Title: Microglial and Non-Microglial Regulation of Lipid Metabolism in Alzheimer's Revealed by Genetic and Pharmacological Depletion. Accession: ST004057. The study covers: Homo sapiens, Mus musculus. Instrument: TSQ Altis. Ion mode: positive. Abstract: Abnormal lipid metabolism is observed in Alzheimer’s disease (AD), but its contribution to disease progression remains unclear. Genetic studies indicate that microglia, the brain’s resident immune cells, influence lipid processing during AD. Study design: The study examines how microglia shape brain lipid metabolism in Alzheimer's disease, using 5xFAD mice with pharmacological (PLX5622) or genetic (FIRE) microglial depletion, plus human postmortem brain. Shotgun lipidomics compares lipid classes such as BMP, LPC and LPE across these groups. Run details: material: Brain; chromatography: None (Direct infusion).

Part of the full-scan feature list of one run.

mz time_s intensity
700.3 407 4.8e5
647.2 407 3.9e5
749.6 407 3.3e5
637.1 408 4.7e5
666.1 408 3.3e5
830.7 408 4.0e5
944.9 408 3.8e5
778.8 408 3.5e5
890.8 408 3.4e5
753.0 409 5.9e5
803.1 409 4.1e5
632.6 410 5.7e5
915.1 410 3.3e5
904.5 412 3.7e5
835.1 412 4.1e5
748.0 413 3.8e5
846.4 413 3.5e5
805.8 414 4.9e5
757.0 415 3.4e5
653.5 416 3.8e5
